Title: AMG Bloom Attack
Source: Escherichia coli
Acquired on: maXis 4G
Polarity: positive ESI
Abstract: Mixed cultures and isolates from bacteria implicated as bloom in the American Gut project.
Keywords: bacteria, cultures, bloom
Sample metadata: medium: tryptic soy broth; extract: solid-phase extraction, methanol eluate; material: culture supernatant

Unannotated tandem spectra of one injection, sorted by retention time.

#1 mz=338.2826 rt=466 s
strong (>30%): 338.284
medium (5-30%): 83.071 97.083 109.082 121.081 135.093 149.105 156.114 303.252 321.262

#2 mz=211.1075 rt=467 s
strong (>30%): 211.108
medium (5-30%): 86.081 183.119
weak (<5%): 87.084 98.043 114.069 138.033 166.098 185.128 196.049

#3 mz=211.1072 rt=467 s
strong (>30%): 211.107
medium (5-30%): 86.081 98.044 114.071 154.046 183.119
weak (<5%): 111.016 127.063 166.086 184.130

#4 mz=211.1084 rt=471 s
strong (>30%): 211.109
medium (5-30%): 86.081 98.044 138.109 183.121
weak (<5%): 154.045 155.051 184.114 185.133 209.094

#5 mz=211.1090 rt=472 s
strong (>30%): 211.110
medium (5-30%): 86.080 98.042 154.049 155.125 183.118
weak (<5%): 87.084 138.103 152.043 194.089

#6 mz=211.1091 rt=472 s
strong (>30%): 211.108
medium (5-30%): 86.082 98.041 114.071 138.105
weak (<5%): 123.072 153.148 154.046 180.042 183.117

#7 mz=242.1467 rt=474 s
strong (>30%): 225.124 242.145
medium (5-30%): 113.086 141.078 152.116 155.955 156.056 193.100 197.131 226.130

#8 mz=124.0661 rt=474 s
strong (>30%): 124.065
medium (5-30%): 83.046 115.940

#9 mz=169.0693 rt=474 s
strong (>30%): 169.071
medium (5-30%): 98.044 98.075 114.048 123.066 141.078

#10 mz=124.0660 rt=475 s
strong (>30%): 124.066
medium (5-30%): 83.044 96.057
weak (<5%): 106.054

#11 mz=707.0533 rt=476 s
strong (>30%): 707.055
medium (5-30%): 225.007 355.015 357.015 373.037
weak (<5%): 224.020 268.942 297.036 371.046 429.015

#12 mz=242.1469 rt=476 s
strong (>30%): 225.124 242.148
medium (5-30%): 84.067 125.012 129.088 141.082 152.115 170.077 181.072 197.134

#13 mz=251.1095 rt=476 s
strong (>30%): 110.054 251.111
medium (5-30%): 154.031 178.097 185.088 205.101 212.114 223.110 234.074 236.064

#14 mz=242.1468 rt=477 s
strong (>30%): 225.122 242.145
medium (5-30%): 112.056 141.080 183.068 185.008 215.074 225.088 226.127 233.861

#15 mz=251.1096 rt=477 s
strong (>30%): 251.110
medium (5-30%): 84.067 86.082 110.054 138.042 178.100 195.053 205.097 207.050 228.076

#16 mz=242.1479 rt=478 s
strong (>30%): 225.123 242.149
medium (5-30%): 84.063 86.080 113.014 141.078 152.117 170.076 197.134 226.154

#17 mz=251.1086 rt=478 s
strong (>30%): 251.110
medium (5-30%): 81.032 86.080 95.044 110.053 111.046 122.015 195.078 221.093
weak (<5%): 83.073

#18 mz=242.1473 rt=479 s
strong (>30%): 86.081 141.079 225.124 242.147
medium (5-30%): 113.086 180.109 197.134 204.947 207.127 226.132

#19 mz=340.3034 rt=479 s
strong (>30%): 340.304
medium (5-30%): 88.061
weak (<5%): 97.087 102.036 110.054 124.056 177.130 222.189 324.196 338.291

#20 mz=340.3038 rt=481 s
strong (>30%): 340.303
medium (5-30%): 88.063 338.285
weak (<5%): 142.098 149.108 162.887 203.024 262.152 306.100 322.791

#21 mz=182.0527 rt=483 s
strong (>30%): 182.053
medium (5-30%): 122.088 127.103 132.048 137.090 138.054 147.045 153.114 154.028 164.050

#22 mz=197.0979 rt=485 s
strong (>30%): 197.097
medium (5-30%): 98.044 124.093 129.086 141.111 154.047 169.107
weak (<5%): 137.052 142.939 154.030

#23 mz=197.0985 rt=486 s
strong (>30%): 197.098
medium (5-30%): 98.043 100.061 154.051 169.109
weak (<5%): 124.090 141.116 163.927 170.111 180.112

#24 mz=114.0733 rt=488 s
strong (>30%): 114.074
medium (5-30%): 92.931 110.995

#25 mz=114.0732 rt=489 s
strong (>30%): 114.074
medium (5-30%): 110.940

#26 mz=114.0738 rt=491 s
strong (>30%): 114.073
medium (5-30%): 74.927 81.983 85.062 90.984 107.993
weak (<5%): 92.934

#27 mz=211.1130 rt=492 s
strong (>30%): 211.112
medium (5-30%): 86.083 98.045 114.076 153.041 154.048 183.121
weak (<5%): 138.107 166.094 209.097

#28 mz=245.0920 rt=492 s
strong (>30%): 245.093
medium (5-30%): 97.049 120.060 124.068 125.077 165.068 181.069 184.852 198.060 199.070

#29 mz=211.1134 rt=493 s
strong (>30%): 211.113
medium (5-30%): 86.082 98.045 151.111 155.129 183.124
weak (<5%): 127.067 138.101 155.038 194.041

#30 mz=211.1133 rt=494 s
strong (>30%): 211.112
medium (5-30%): 86.084 98.046 154.048 166.033 183.122
weak (<5%): 114.074 153.038 155.130 183.099

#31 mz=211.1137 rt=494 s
strong (>30%): 211.113
medium (5-30%): 86.083 98.046 154.050
weak (<5%): 110.044 114.074 138.109 140.123 183.122 194.092

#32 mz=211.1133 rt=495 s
strong (>30%): 211.114
medium (5-30%): 86.084 98.045 114.084 154.046 166.097 183.119
weak (<5%): 127.071 138.098 155.053

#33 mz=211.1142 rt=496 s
strong (>30%): 211.114
medium (5-30%): 86.084 87.084 98.045 138.106 154.051 183.124
weak (<5%): 127.067 137.050 184.123

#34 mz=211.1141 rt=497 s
strong (>30%): 211.114
medium (5-30%): 86.083 98.044 114.074 154.052
weak (<5%): 95.053 99.031 138.106 183.120 195.064

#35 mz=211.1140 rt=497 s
strong (>30%): 211.113
medium (5-30%): 86.084 98.044 154.050
weak (<5%): 87.087 99.049 114.075 136.106 140.125 185.138

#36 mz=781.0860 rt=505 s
strong (>30%): 781.087
medium (5-30%): 223.036 225.016 284.976 299.022 356.021 357.022 371.052 372.059 373.051

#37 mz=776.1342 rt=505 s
strong (>30%): 223.032 225.014 355.021 371.052
medium (5-30%): 284.971 299.024 358.983 372.048 429.035 445.062

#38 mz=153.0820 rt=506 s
strong (>30%): 135.073 153.082
medium (5-30%): 82.055 85.048 110.039 111.066 112.082 112.933

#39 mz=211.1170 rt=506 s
strong (>30%): 211.117
medium (5-30%): 86.083 98.048 154.049 183.127
weak (<5%): 129.028 138.103 153.050 164.051 166.099

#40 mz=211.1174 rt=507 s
strong (>30%): 211.117
medium (5-30%): 86.084 98.048
weak (<5%): 114.077 119.048 138.106 150.113 154.054 155.133 183.122

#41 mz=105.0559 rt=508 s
strong (>30%): 105.056
medium (5-30%): 79.042 81.019

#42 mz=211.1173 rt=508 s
strong (>30%): 211.117
medium (5-30%): 86.085 138.112 154.054
weak (<5%): 98.046 114.078 155.130 165.064 183.127 184.128

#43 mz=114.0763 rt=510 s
strong (>30%): 114.075
medium (5-30%): 74.928 80.985 96.066 98.993

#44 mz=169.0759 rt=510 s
strong (>30%): 169.076
medium (5-30%): 96.039 98.046 126.057 138.096 143.105 150.086 151.017 151.068 153.047

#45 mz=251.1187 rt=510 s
strong (>30%): 251.121
medium (5-30%): 95.047 110.059 111.060 120.066 166.035 178.112 211.076 223.124 239.021

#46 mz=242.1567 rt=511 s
strong (>30%): 225.133 242.158
medium (5-30%): 84.069 86.085 113.094 141.084 179.162 197.143 225.097 226.137

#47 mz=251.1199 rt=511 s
strong (>30%): 110.057 251.121
medium (5-30%): 137.054 145.043 164.088 177.066 178.111 188.053 195.078 232.064

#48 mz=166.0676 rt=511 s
strong (>30%): 120.066 166.070
medium (5-30%): 95.055 121.076 124.073 133.060 147.073 148.071 149.087 150.063

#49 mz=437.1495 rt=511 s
strong (>30%): 136.059 203.078
medium (5-30%): 145.082 159.936 164.064 204.082 207.090 211.114 264.141 366.122

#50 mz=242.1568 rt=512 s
strong (>30%): 141.087 225.133 242.157
medium (5-30%): 85.073 112.042 113.093 120.066 170.085 197.141 226.134

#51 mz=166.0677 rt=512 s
strong (>30%): 120.064 166.066
medium (5-30%): 114.078 121.070 122.068 123.077 124.071 125.033 125.053 139.106

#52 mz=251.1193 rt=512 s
strong (>30%): 110.058 251.117
medium (5-30%): 86.086 111.041 136.055 138.054 178.105 223.127 233.106 234.096

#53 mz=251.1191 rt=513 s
strong (>30%): 110.057 251.120
medium (5-30%): 83.046 84.034 93.029 98.045 137.089 178.111 195.084 206.127

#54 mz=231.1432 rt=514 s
strong (>30%): 86.086
medium (5-30%): 87.087 121.062 148.071 156.059 182.076 186.062 190.889 209.063 223.130

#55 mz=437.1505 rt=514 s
strong (>30%): 203.079
medium (5-30%): 84.068 107.950 127.071 136.059 207.089 227.072 235.086 267.084 435.158

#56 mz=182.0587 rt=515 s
strong (>30%): 182.059
medium (5-30%): 128.034 133.057 139.069 140.052 153.119 155.085 156.059 156.101 164.043

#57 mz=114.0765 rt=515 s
strong (>30%): 114.076
medium (5-30%): 96.067 107.997

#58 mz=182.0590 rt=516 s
strong (>30%): 182.058
medium (5-30%): 123.041 138.044 140.055 153.119 155.103 163.043 164.049 165.052
weak (<5%): 135.081

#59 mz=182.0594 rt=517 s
strong (>30%): 153.116 164.049 182.061
medium (5-30%): 110.091 138.055 140.055 141.058 163.015 164.086 165.057

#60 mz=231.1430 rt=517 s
strong (>30%): 86.087
medium (5-30%): 100.027 125.050 142.976 153.047 165.930 184.869 185.869 189.091 189.985

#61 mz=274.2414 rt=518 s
strong (>30%): 274.241
medium (5-30%): 103.032 126.035 173.991 194.007 250.089 250.160 259.123
weak (<5%): 245.096 257.123

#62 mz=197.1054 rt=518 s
strong (>30%): 197.106
medium (5-30%): 98.049 100.059 169.115
weak (<5%): 86.083 124.097 153.048 154.061 177.073 178.105

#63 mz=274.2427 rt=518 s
strong (>30%): 274.242
medium (5-30%): 91.041 97.028 136.062 141.052 256.229
weak (<5%): 106.070 131.073 259.113 272.285

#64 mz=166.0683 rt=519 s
strong (>30%): 120.066 124.075
medium (5-30%): 103.045 137.038 140.106 148.070 149.034 149.985 157.071 166.070

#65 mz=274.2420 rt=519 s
strong (>30%): 274.242
medium (5-30%): 120.064 123.100 136.064 175.058 219.089 256.233
weak (<5%): 102.070 130.050 203.053

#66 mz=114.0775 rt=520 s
strong (>30%): 114.077
medium (5-30%): 96.052 98.996 100.998

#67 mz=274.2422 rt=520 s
strong (>30%): 274.241
medium (5-30%): 85.091 91.046 101.012 110.061 116.057 121.066 122.060 192.095 256.234

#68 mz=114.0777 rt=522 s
strong (>30%): 114.077
medium (5-30%): 96.069 111.003

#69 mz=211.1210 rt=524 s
strong (>30%): 211.122
medium (5-30%): 86.086 98.048 154.056
weak (<5%): 114.080 121.088 136.078 153.049 183.129 185.054

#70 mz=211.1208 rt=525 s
strong (>30%): 211.122
medium (5-30%): 86.086 154.058 183.126
weak (<5%): 114.078 124.100 138.111 153.053 154.027 166.105

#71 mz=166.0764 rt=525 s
strong (>30%): 120.066 124.073 166.079
medium (5-30%): 83.048 111.045 122.068 123.077 125.036 139.067 139.109

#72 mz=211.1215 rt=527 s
strong (>30%): 211.121
medium (5-30%): 84.074 86.086 98.050 114.075 138.109 150.049 154.056 183.138
weak (<5%): 170.177

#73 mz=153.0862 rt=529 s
strong (>30%): 153.085
medium (5-30%): 80.039 93.060 95.074 110.057 122.107 135.077 136.079 145.055
weak (<5%): 130.040

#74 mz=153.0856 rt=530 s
strong (>30%): 135.076 153.087
medium (5-30%): 110.049 115.950 122.072 125.050

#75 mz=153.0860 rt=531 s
strong (>30%): 153.086
medium (5-30%): 133.064 135.074
weak (<5%): 92.887 124.071

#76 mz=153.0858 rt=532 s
strong (>30%): 153.085
medium (5-30%): 123.089 136.060

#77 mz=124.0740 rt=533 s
strong (>30%): 124.074
medium (5-30%): 83.052
weak (<5%): 84.034 106.059

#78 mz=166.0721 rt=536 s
strong (>30%): 120.068
medium (5-30%): 103.040 104.033 120.099 121.071 124.075 125.063 125.082 149.033 149.051

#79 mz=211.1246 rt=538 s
strong (>30%): 211.125
medium (5-30%): 86.088
weak (<5%): 87.091 98.049 114.078 115.047 152.057 154.058 155.137 183.134

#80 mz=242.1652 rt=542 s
strong (>30%): 242.167
medium (5-30%): 84.074 121.093 148.938 167.092 169.081 178.164 198.152 200.179 225.141

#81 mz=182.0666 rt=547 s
strong (>30%): 182.068
medium (5-30%): 122.072 132.946 138.056 140.057 140.130 149.036 153.125 164.056 168.054

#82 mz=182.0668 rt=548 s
strong (>30%): 153.125 182.063
medium (5-30%): 97.021 124.065 138.053 138.069 155.104 164.058
weak (<5%): 136.073 140.058

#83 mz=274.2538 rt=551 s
strong (>30%): 274.254
medium (5-30%): 82.929 106.079 111.066 138.095 143.039 230.231 254.228 256.244
weak (<5%): 125.048

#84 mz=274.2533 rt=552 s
strong (>30%): 274.255
medium (5-30%): 86.090 106.079 107.959 117.055 189.051 191.082 212.231 256.247 256.267

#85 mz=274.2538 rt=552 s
strong (>30%): 274.253
medium (5-30%): 107.957 162.042 188.096 190.017 202.118 248.082 256.243
weak (<5%): 191.160 201.089

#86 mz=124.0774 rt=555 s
strong (>30%): 124.078
weak (<5%): 83.054 97.069 107.058 115.956

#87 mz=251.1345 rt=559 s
strong (>30%): 110.064 251.132
medium (5-30%): 86.089 95.056 153.093 163.075 178.122 184.100 194.104 223.143

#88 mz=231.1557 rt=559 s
strong (>30%): 86.090
medium (5-30%): 139.080 153.034 178.120 183.955 215.087 231.153

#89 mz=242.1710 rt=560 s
strong (>30%): 141.090 225.147 242.170
medium (5-30%): 84.075 86.090 113.103 114.099 129.090 152.142 226.152

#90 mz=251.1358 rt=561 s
strong (>30%): 110.065 251.137
medium (5-30%): 84.074 107.056 125.064 138.057 166.056 212.221 234.108 249.134

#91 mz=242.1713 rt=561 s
strong (>30%): 225.144 242.169
medium (5-30%): 84.075 86.091 129.093 141.090 141.105 153.049 170.076 226.148

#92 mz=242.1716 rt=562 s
strong (>30%): 225.142 242.171
medium (5-30%): 86.092 113.029 114.022 141.090 197.160
weak (<5%): 85.029 169.090 226.158

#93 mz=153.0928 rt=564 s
strong (>30%): 153.092
medium (5-30%): 90.943 96.062 99.051 110.050 122.076 135.081 136.079
weak (<5%): 76.913 117.949

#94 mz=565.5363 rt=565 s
strong (>30%): 282.263 299.286 310.294 327.317 565.533
medium (5-30%): 281.277 283.269 309.311 311.298 328.319

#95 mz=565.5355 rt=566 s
strong (>30%): 282.263 299.290 309.310 310.294 327.319 565.534
medium (5-30%): 281.280 283.266 300.291 311.293

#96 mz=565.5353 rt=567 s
strong (>30%): 282.263 299.289 310.293 327.324 565.540
medium (5-30%): 281.279 283.268 300.299 309.308 311.295

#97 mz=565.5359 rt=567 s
strong (>30%): 282.264 299.290 310.294 327.317 565.538
medium (5-30%): 281.279 283.265 309.309 311.298 328.320

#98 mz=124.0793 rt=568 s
strong (>30%): 124.079
weak (<5%): 83.053 84.039 84.073 122.014

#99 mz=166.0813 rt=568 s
strong (>30%): 120.073 124.078
medium (5-30%): 80.942 93.062 95.050 103.048 121.077 125.077 139.085 139.105

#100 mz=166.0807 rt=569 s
strong (>30%): 120.074 124.078
medium (5-30%): 95.054 103.049 117.120 121.073 123.084 126.098 138.074 149.063
